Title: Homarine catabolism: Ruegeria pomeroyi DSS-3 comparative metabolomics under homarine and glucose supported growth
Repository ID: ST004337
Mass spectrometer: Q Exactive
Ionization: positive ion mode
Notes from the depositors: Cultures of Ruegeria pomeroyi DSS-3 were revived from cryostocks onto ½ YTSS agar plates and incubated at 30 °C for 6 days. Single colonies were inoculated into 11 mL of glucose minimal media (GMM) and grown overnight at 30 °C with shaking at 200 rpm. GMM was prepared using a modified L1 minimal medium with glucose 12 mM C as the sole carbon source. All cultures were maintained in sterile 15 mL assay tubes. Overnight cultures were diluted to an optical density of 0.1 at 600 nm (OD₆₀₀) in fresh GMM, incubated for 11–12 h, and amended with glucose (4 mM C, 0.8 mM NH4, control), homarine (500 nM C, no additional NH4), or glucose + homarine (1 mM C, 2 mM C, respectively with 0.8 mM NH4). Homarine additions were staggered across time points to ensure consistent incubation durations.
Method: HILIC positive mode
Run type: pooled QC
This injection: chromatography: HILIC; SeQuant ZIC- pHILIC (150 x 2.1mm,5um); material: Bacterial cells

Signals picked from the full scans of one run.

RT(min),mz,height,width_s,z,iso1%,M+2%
1.71,220.133,4.8e4,48,-,-,-
1.71,184.133,3.1e4,9,-,-,-
1.71,282.154,8.7e4,11,-,-,-
1.71,372.223,5.1e4,12,-,-,-
1.71,328.233,3.7e4,10,-,-,-
1.71,298.186,3.4e4,7,-,-,-
1.71,95.050,2.8e4,2,-,-,-
1.72,292.175,2.9e4,7,-,-,-
1.72,305.211,2.2e4,2,-,-,-
1.72,113.071,1.9e4,2,-,-,-
1.72,149.117,5.7e4,9,-,-,-
1.72,282.191,1.1e5,9,-,-,-
1.72,762.411,2.6e4,3,-,-,-
1.72,200.128,2.2e4,8,-,-,-
1.72,234.185,1.9e4,2,-,-,-
1.73,109.101,5.9e4,25,-,-,-
1.73,162.104,3.8e4,10,-,-,-
1.73,155.107,3.6e4,13,-,-,-
1.73,405.085,2.6e4,5,-,-,-
1.73,187.126,2.4e4,4,-,-,-
1.73,318.131,2.3e4,5,-,-,-
1.73,192.175,2.2e4,5,-,-,-
1.73,315.300,1.9e4,1,-,-,-
1.73,161.081,2.7e4,6,-,-,-
1.73,93.045,2.1e4,3,-,-,-
1.73,452.212,2.0e4,2,-,-,-
1.74,476.306,1.2e5,15,-,-,-
1.74,124.087,5.2e4,12,-,-,-
1.74,241.147,3.7e4,8,-,-,-
1.74,247.117,3.5e4,8,-,-,-
1.74,264.144,3.2e4,10,-,-,-
1.74,168.138,2.8e4,11,-,-,-
1.74,573.251,2.3e4,2,-,-,-
1.74,269.100,2.0e4,4,-,-,-
1.74,383.103,1.0e5,7,-,-,-
1.74,183.101,7.6e4,13,-,-,-
1.74,184.060,4.6e4,6,-,-,-
1.74,326.181,4.0e4,17,-,-,-
1.74,378.212,2.3e4,1,-,-,-
1.74,538.286,2.1e4,2,-,-,-
1.74,199.169,2.1e4,8,-,-,-
1.74,228.123,1.8e4,2,-,-,-
1.74,180.102,3.4e4,17,-,-,-
1.74,243.207,2.5e4,12,-,-,-
1.74,642.323,2.4e4,1,-,-,-
1.74,162.128,2.4e4,16,-,-,-
1.75,186.149,7.1e4,17,-,-,-
1.75,433.283,4.2e4,12,-,-,-
1.75,124.112,2.7e4,13,-,-,-
1.75,120.081,2.2e4,17,-,-,-
1.75,166.123,2.0e4,2,-,-,-
1.75,173.117,2.0e4,5,-,-,-
1.76,302.196,1.1e5,8,-,-,-
1.76,164.107,3.2e4,11,-,-,-
1.76,182.117,2.6e4,20,-,-,-
1.76,113.046,2.4e4,2,-,-,-
1.76,504.337,2.4e4,4,-,-,-
1.76,172.097,2.2e4,2,-,-,-
1.76,85.077,2.0e4,3,-,-,-
1.76,465.216,1.8e4,1,-,-,-
1.76,328.196,7.8e4,7,-,-,-
1.76,148.112,4.1e4,24,-,-,-
1.76,245.102,2.8e4,10,-,-,-
1.76,315.158,2.4e4,9,-,-,-
1.76,133.063,1.8e4,38,-,-,-
1.76,233.175,1.8e4,5,-,-,-
1.76,325.205,1.8e4,2,-,-,-
1.76,260.185,3.5e4,15,-,-,-
1.76,238.128,2.2e4,8,-,-,-
1.77,314.217,2.8e4,10,-,-,-
1.77,261.133,2.2e4,7,-,-,-
1.77,133.085,1.8e4,15,-,-,-
1.77,172.152,6.6e4,11,-,-,-
1.78,117.091,3.2e4,13,-,-,-
1.78,150.091,2.8e4,15,-,-,-
1.78,223.154,2.2e4,9,-,-,-
1.78,95.050,2.0e4,5,-,-,-
1.78,417.228,1.9e4,2,-,-,-
1.78,268.175,8.7e4,13,-,-,-
1.78,426.233,2.2e4,3,-,-,-
1.78,141.091,2.0e4,12,-,-,-
1.78,157.142,4.4e4,10,-,-,-
1.78,358.243,4.1e4,11,-,-,-
1.78,196.118,2.6e4,7,-,-,-
1.78,179.107,2.4e4,10,-,-,-
1.78,236.113,2.2e4,6,-,-,-
1.79,218.139,3.3e4,10,-,-,-
1.79,589.288,1.8e4,2,-,-,-
1.79,216.196,1.1e5,13,-,-,-
1.79,210.170,7.6e4,9,-,-,-
1.79,179.064,2.8e4,13,-,-,-
1.79,185.117,1.8e4,3,-,-,-
1.80,212.164,5.4e4,7,-,-,-
1.80,145.985,1.9e4,4,-,-,-
1.80,497.278,1.8e4,9,-,-,-
1.80,140.107,4.8e4,21,-,-,-
1.80,179.091,2.2e4,5,-,-,-
1.80,162.111,1.9e4,2,-,-,-
1.81,172.133,6.8e4,17,-,-,-
1.81,286.157,4.8e4,13,-,-,-
1.81,194.154,4.3e4,12,-,-,-
1.81,394.171,3.6e4,10,-,-,-
1.81,232.119,2.4e4,58,-,-,-
1.82,154.122,3.7e4,19,-,-,-
1.82,112.112,1.9e4,4,-,-,-
1.83,117.055,5.3e4,12,-,-,-
1.83,105.045,3.3e4,2,-,-,-
1.83,134.090,4.5e4,15,-,-,-
1.83,136.076,4.3e4,18,-,-,-
1.84,310.149,3.4e4,17,-,-,-
1.84,203.062,2.7e4,9,-,-,-
1.84,642.323,1.9e4,2,-,-,-
1.84,389.257,4.1e4,12,-,-,-
1.84,158.096,3.1e4,16,-,-,-
1.85,302.184,2.6e4,12,-,-,-
1.85,299.163,2.1e4,9,-,-,-
1.85,139.112,2.0e4,14,-,-,-
1.85,139.075,1.8e4,3,-,-,-
1.85,201.112,1.8e4,2,-,-,-
1.85,135.101,6.4e4,8,-,-,-
1.86,345.231,3.6e4,10,-,-,-
1.86,165.112,3.4e4,8,-,-,-
1.86,95.050,1.8e4,25,-,-,-
1.87,171.138,2.4e4,21,-,-,-
1.87,182.139,2.1e4,6,-,-,-
1.87,207.058,7.5e4,9,-,-,-
1.87,324.165,4.0e4,26,-,-,-
1.87,142.097,3.0e4,9,-,-,-
1.87,130.123,1.9e4,11,-,-,-
1.87,252.116,1.8e4,6,-,-,-
1.87,128.953,1.8e4,24,-,-,-
1.87,108.081,7.3e4,22,-,-,-
1.88,329.120,3.3e4,7,-,-,-
1.88,327.201,2.9e4,10,-,-,-
1.88,268.147,2.2e4,8,-,-,-
1.88,142.086,1.8e4,5,-,-,-
1.89,191.031,5.5e4,7,-,-,-
1.89,289.128,5.9e4,7,-,-,-
1.89,105.045,3.4e4,3,-,-,-
1.89,308.134,2.0e4,7,-,-,-
1.90,283.175,7.4e4,8,-,-,-
1.90,158.117,5.4e4,10,-,-,-
1.90,160.133,3.8e4,15,-,-,-
1.90,211.144,2.1e4,14,-,-,-
1.90,380.155,6.4e4,9,-,-,-
1.90,162.091,1.9e4,15,-,-,-
1.91,84.081,2.5e4,18,-,-,-
1.92,114.066,2.8e4,14,-,-,-
1.92,225.117,2.2e4,8,-,-,-
1.92,345.115,2.0e4,8,-,-,-
1.92,159.124,2.0e4,6,-,-,-
1.92,199.169,1.8e4,21,-,-,-
1.92,356.191,5.0e4,8,-,-,-
1.92,152.107,3.2e4,34,-,-,-
1.93,105.045,3.9e4,3,-,-,-
1.93,179.128,2.4e4,8,-,-,-
1.94,268.139,3.1e4,6,-,-,-
1.94,144.081,2.9e4,13,-,-,-
1.94,168.102,2.8e4,10,-,-,-
1.94,125.060,2.4e4,9,-,-,-
1.94,126.091,2.5e4,21,-,-,-
1.95,123.092,1.1e5,58,-,-,-
1.95,248.222,6.4e4,16,-,-,-
1.95,326.217,5.8e4,18,-,-,-
1.96,197.122,8.6e4,9,-,-,-
1.96,273.094,4.1e4,8,-,-,-
1.96,85.065,2.4e4,8,-,-,-
1.96,192.159,9.2e4,9,-,-,-
1.96,148.076,1.9e4,9,-,-,-
1.96,233.102,6.6e4,7,-,-,-
1.96,105.045,3.2e4,2,-,-,-
1.96,209.138,2.4e4,7,-,-,-
1.97,148.106,3.0e4,9,-,-,-
1.97,198.149,5.8e4,43,-,-,-
1.97,193.127,4.0e4,8,-,-,-
1.98,167.107,9.5e4,12,1,12,-
1.98,236.113,3.5e4,8,-,-,-
1.98,248.185,2.4e4,11,-,-,-
1.98,225.110,2.9e4,11,-,-,-
1.99,149.096,2.2e4,14,-,-,-
1.99,150.085,2.1e4,11,-,-,-
1.99,216.159,2.0e4,7,-,-,-
1.99,143.107,6.6e4,8,-,-,-
1.99,105.045,3.2e4,1,-,-,-
1.99,273.189,5.2e4,18,-,-,-
1.99,185.117,5.1e4,11,-,-,-
1.99,107.967,2.7e4,29,-,-,-
1.99,130.065,2.5e4,10,-,-,-
1.99,147.099,1.8e4,7,-,-,-
1.99,220.154,1.8e4,8,-,-,-
2.00,297.173,1.9e4,12,-,-,-
2.00,342.176,1.8e4,12,-,-,-
2.01,134.063,2.0e4,8,-,-,-
2.01,338.144,1.9e4,9,-,-,-
2.01,296.170,1.4e5,15,-,-,-
2.01,256.175,1.2e5,7,1,13,-
2.01,344.191,2.6e4,8,-,-,-
2.01,152.098,1.8e4,9,-,-,-
2.01,116.107,6.4e4,11,-,-,-
2.01,343.295,4.2e4,34,-,-,-
2.01,174.149,3.1e4,11,-,-,-
2.01,194.081,2.2e4,5,-,-,-
2.02,229.191,4.3e4,12,-,-,-
2.02,199.040,3.4e4,5,-,-,-
2.02,240.152,2.4e4,7,-,-,-
2.03,123.097,1.9e4,2,-,-,-
2.03,292.175,1.8e4,7,-,-,-
2.03,152.095,1.8e4,9,-,-,-
2.04,105.045,3.6e4,3,-,-,-
2.05,111.044,2.2e4,6,-,-,-
2.05,123.097,1.8e4,2,-,-,-
2.05,371.174,2.0e4,7,-,-,-
2.06,128.107,3.1e4,27,-,-,-
2.07,313.205,2.3e4,14,-,-,-
2.08,226.128,3.2e4,5,-,-,-
2.08,164.084,5.0e4,8,-,-,-
2.08,382.170,3.2e4,9,-,-,-
2.08,238.165,2.7e4,9,-,-,-
2.08,117.091,2.2e4,6,-,-,-
2.08,335.133,1.9e4,7,-,-,-
2.08,370.170,1.2e5,7,-,-,-
2.08,152.128,5.5e4,5,-,-,-
2.08,135.101,5.4e4,6,-,-,-
2.08,296.141,2.2e4,13,-,-,-
2.10,157.083,2.5e4,5,-,-,-
2.10,142.086,1.8e4,10,-,-,-
2.10,240.086,1.3e5,8,-,-,-
2.10,148.061,1.8e4,6,-,-,-
2.11,117.102,2.4e4,7,-,-,-
2.11,166.081,1.9e4,8,-,-,-
2.11,174.112,5.7e4,6,-,-,-
2.11,229.154,2.5e4,11,-,-,-
2.11,247.210,2.5e4,8,-,-,-
2.11,148.095,2.1e4,2,-,-,-
2.11,178.116,2.0e4,5,-,-,-
2.11,214.153,1.9e4,5,-,-,-
2.12,61.040,1.2e5,110,-,-,-
2.12,312.165,1.0e5,5,-,-,-
2.12,197.127,8.8e4,5,-,-,-
2.12,107.071,4.5e4,8,-,-,-
2.12,176.128,3.5e4,6,-,-,-
2.12,290.159,3.2e4,9,-,-,-
2.12,341.093,2.7e4,6,-,-,-
2.12,232.154,2.6e4,7,-,-,-
2.12,165.112,2.2e4,5,-,-,-
2.12,155.118,4.7e4,7,-,-,-
2.12,96.081,3.5e4,11,-,-,-
2.12,182.190,2.1e4,22,-,-,-
2.13,240.180,8.8e4,5,-,-,-
2.13,267.107,7.9e4,4,1,21,-
2.13,105.045,3.9e4,7,-,-,-
2.13,104.037,2.4e4,48,-,-,-
2.13,246.206,1.4e5,13,-,-,-
2.13,209.122,1.1e5,7,1,13,-
2.13,289.089,7.4e4,5,-,-,-
2.13,358.207,2.6e4,6,-,-,-
2.13,169.086,2.6e4,5,-,-,-
2.13,384.358,2.2e4,25,-,-,-
2.14,312.201,1.4e5,14,-,-,-
2.14,342.202,2.2e4,4,-,-,-
2.14,256.165,2.9e4,30,-,-,-
2.14,315.158,2.3e4,6,-,-,-
2.15,164.101,1.9e4,10,-,-,-
2.16,124.076,5.4e4,12,-,-,-
2.17,138.091,1.4e5,16,1,12,-
2.17,300.165,7.4e4,7,-,-,-
2.17,181.127,5.3e4,7,-,-,-
2.17,283.138,4.7e4,5,-,-,-
2.17,285.200,2.0e4,12,-,-,-
2.18,281.123,3.3e4,5,-,-,-
2.18,109.076,2.9e4,9,-,-,-
2.18,298.149,7.2e4,6,-,-,-
2.19,191.091,8.5e4,3,-,-,-
2.19,236.149,3.9e4,4,-,-,-
2.19,229.047,2.4e4,3,-,-,-
2.19,105.055,2.2e4,3,-,-,-
2.19,129.102,4.2e4,5,-,-,-
2.20,299.163,3.1e4,5,-,-,-
2.20,133.076,3.1e4,10,-,-,-
2.20,173.081,3.1e4,5,-,-,-
2.20,213.117,9.7e4,5,-,-,-
2.20,87.045,2.3e4,6,-,-,-
2.20,198.052,1.9e4,4,-,-,-
2.20,126.055,1.3e5,4,1,9,-
2.20,208.118,4.6e4,4,-,-,-
2.20,181.026,4.1e4,4,-,-,-
2.20,203.139,3.8e4,8,-,-,-
2.20,204.123,3.4e4,11,-,-,-
2.20,646.291,2.0e4,5,-,-,-
2.20,201.076,1.8e4,3,-,-,-
2.21,227.175,5.0e4,5,-,-,-
2.21,217.107,4.9e4,4,-,-,-
2.21,228.097,4.2e4,5,-,-,-
2.21,280.175,2.1e4,5,-,-,-
2.21,252.144,1.9e4,5,-,-,-
2.21,872.332,8.4e4,7,-,-,-
2.21,250.128,2.5e4,5,-,-,-
2.21,294.154,2.1e4,4,-,-,-
2.22,155.106,4.6e4,4,-,-,-
2.22,112.076,2.7e4,24,-,-,-
2.22,215.139,2.3e4,3,-,-,-
2.22,372.186,1.9e4,3,-,-,-
2.22,165.139,1.7e4,24,-,-,-
2.22,134.090,4.1e4,6,-,-,-
2.22,185.117,3.9e4,3,-,-,-
2.22,174.055,3.3e4,3,-,-,-
2.22,117.055,3.1e4,3,-,-,-
2.22,155.070,3.1e4,3,-,-,-
2.22,143.081,2.5e4,3,-,-,-
2.22,338.180,2.0e4,5,-,-,-
2.22,109.065,2.0e4,5,-,-,-
2.22,127.075,1.9e4,4,-,-,-
2.22,296.134,1.8e4,5,-,-,-
2.23,315.190,1.3e5,3,-,-,-
2.23,90.055,1.1e5,3,-,-,-
2.23,152.070,7.7e4,3,1,13,-
2.23,450.248,7.7e4,3,1,28,-
2.23,193.102,5.0e4,3,-,-,-
2.23,116.017,4.2e4,4,-,-,-
2.23,254.123,3.2e4,3,-,-,-
2.23,161.081,3.0e4,3,-,-,-
2.23,307.138,2.8e4,3,-,-,-
2.23,183.113,2.7e4,4,-,-,-
2.23,98.060,2.0e4,31,-,-,-
2.23,218.102,1.9e4,7,-,-,-
2.23,150.055,1.8e4,3,-,-,-
2.23,192.096,1.4e5,3,-,-,-
2.23,142.123,1.1e5,4,-,-,-
2.23,89.060,1.1e5,3,-,-,-
2.23,138.055,1.0e5,3,-,-,-
2.23,292.139,9.9e4,3,-,-,-
2.23,359.242,9.4e4,3,-,-,-
2.23,188.128,9.1e4,3,-,-,-
2.23,342.176,6.4e4,3,-,-,-
2.23,245.063,6.3e4,2,-,-,-
2.23,189.123,6.0e4,3,-,-,-
2.23,269.063,5.3e4,3,-,-,-
2.23,240.108,5.1e4,2,-,-,-
2.23,316.197,5.1e4,4,-,-,-
2.23,268.139,5.1e4,3,-,-,-
2.23,279.134,5.0e4,4,-,-,-
2.23,313.177,5.0e4,4,-,-,-
2.23,229.070,4.9e4,3,-,-,-
2.23,166.086,4.7e4,4,-,-,-
2.23,360.248,4.6e4,4,-,-,-
2.23,223.081,4.4e4,3,-,-,-
2.23,328.162,4.4e4,4,-,-,-
2.23,136.100,4.3e4,5,-,-,-
2.23,874.347,4.2e4,6,1,31,-
2.23,219.122,4.2e4,3,-,-,-
2.23,270.155,4.2e4,2,-,-,-
2.23,196.154,4.1e4,2,-,-,-
2.23,350.144,3.4e4,2,-,-,-
2.23,253.128,3.3e4,3,-,-,-
2.23,237.097,3.3e4,2,-,-,-
2.23,127.087,3.2e4,4,-,-,-
2.23,276.180,3.1e4,2,-,-,-
2.23,200.128,2.5e4,4,-,-,-
2.23,254.159,2.5e4,3,-,-,-
2.23,203.091,2.5e4,4,-,-,-
2.23,268.179,2.2e4,3,-,-,-
2.23,233.185,2.2e4,2,-,-,-
2.23,326.144,2.2e4,3,-,-,-
2.23,256.139,2.2e4,3,-,-,-
2.23,228.123,2.1e4,5,-,-,-
2.23,166.050,2.1e4,20,-,-,-
2.23,233.102,2.1e4,4,-,-,-
2.23,278.123,2.1e4,3,-,-,-
2.23,131.118,2.1e4,5,-,-,-
2.23,188.092,2.0e4,4,-,-,-
2.23,280.154,1.9e4,3,-,-,-
2.23,271.079,1.9e4,3,-,-,-
2.23,231.134,1.9e4,3,-,-,-
2.23,285.037,1.8e4,3,-,-,-
2.23,235.165,1.8e4,3,-,-,-
2.23,266.123,1.7e4,3,-,-,-
2.23,172.097,1.1e5,3,-,-,-
2.23,223.117,8.2e4,3,-,-,-
2.23,186.112,7.0e4,3,-,-,-
2.23,205.107,5.7e4,2,-,-,-
2.23,286.149,5.0e4,6,-,-,-
2.23,290.121,4.2e4,2,-,-,-
2.23,318.153,4.1e4,2,-,-,-
2.23,105.045,3.9e4,6,-,-,-
2.23,97.076,3.9e4,21,-,-,-
2.23,873.336,3.6e4,6,-,-,-
2.23,259.074,3.4e4,2,-,-,-
2.23,417.247,2.6e4,3,-,-,-
2.23,239.112,2.6e4,2,-,-,-
2.23,171.102,2.4e4,4,-,-,-
2.23,233.149,2.4e4,3,-,-,-
2.23,269.187,2.1e4,4,-,-,-
2.23,218.138,2.1e4,3,-,-,-
2.23,184.097,2.0e4,13,-,-,-
2.23,237.133,2.0e4,3,-,-,-
2.23,160.097,2.0e4,6,-,-,-
2.23,358.170,1.9e4,2,-,-,-
2.23,272.170,1.9e4,2,-,-,-
2.23,219.134,1.8e4,3,-,-,-
2.23,324.165,1.8e4,2,-,-,-
